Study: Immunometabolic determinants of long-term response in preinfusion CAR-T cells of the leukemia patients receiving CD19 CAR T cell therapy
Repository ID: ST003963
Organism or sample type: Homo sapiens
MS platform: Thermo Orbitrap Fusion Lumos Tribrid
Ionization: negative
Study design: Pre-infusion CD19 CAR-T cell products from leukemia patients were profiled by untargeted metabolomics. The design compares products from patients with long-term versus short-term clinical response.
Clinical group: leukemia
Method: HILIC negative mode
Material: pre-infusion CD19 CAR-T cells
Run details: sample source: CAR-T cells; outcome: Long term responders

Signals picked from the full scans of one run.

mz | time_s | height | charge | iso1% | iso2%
339.9041 | 2 | 1.5e5 | - | - | -
346.8720 | 2 | 1.5e5 | - | - | -
249.9702 | 2 | 1.2e5 | - | - | -
348.8696 | 2 | 1.1e5 | - | - | -
167.8776 | 2 | 7.3e4 | - | - | -
282.9480 | 2 | 5.1e4 | - | - | -
115.0037 | 3 | 3.3e5 | - | - | -
136.8917 | 3 | 3.2e5 | - | - | -
238.9128 | 3 | 3.1e5 | - | - | -
88.0040 | 3 | 3.1e5 | - | - | -
72.0091 | 3 | 3.0e5 | - | - | -
139.9990 | 3 | 2.9e5 | - | - | -
101.0609 | 3 | 2.5e5 | - | - | -
202.0577 | 3 | 2.2e5 | - | - | -
132.8679 | 3 | 1.9e5 | - | - | -
112.0041 | 3 | 1.8e5 | - | - | -
316.8901 | 3 | 1.8e5 | - | - | -
87.0452 | 3 | 1.6e5 | - | - | -
201.6844 | 3 | 1.5e5 | - | - | -
160.9115 | 3 | 1.5e5 | - | - | -
121.0444 | 3 | 1.4e5 | - | - | -
127.8974 | 3 | 1.3e5 | - | - | -
146.9084 | 3 | 1.2e5 | - | - | -
289.0868 | 3 | 1.1e5 | - | - | -
243.9167 | 3 | 1.0e5 | - | - | -
237.9163 | 3 | 9.6e4 | - | - | -
201.3518 | 3 | 8.3e4 | - | - | -
202.8098 | 3 | 7.4e4 | - | - | -
257.9387 | 3 | 7.4e4 | - | - | -
210.9995 | 3 | 6.8e4 | - | - | -
157.1235 | 3 | 6.7e4 | - | - | -
136.8630 | 3 | 6.4e4 | - | - | -
148.9066 | 3 | 5.8e4 | - | - | -
199.1710 | 3 | 4.2e4 | - | - | -
180.0299 | 3 | 3.9e4 | - | - | -
237.8655 | 3 | 3.6e4 | - | - | -
133.0142 | 3 | 3.3e4 | - | - | -
145.0143 | 3 | 3.2e4 | - | - | -
143.9915 | 3 | 1.2e5 | - | - | -
141.0306 | 3 | 1.1e5 | - | - | -
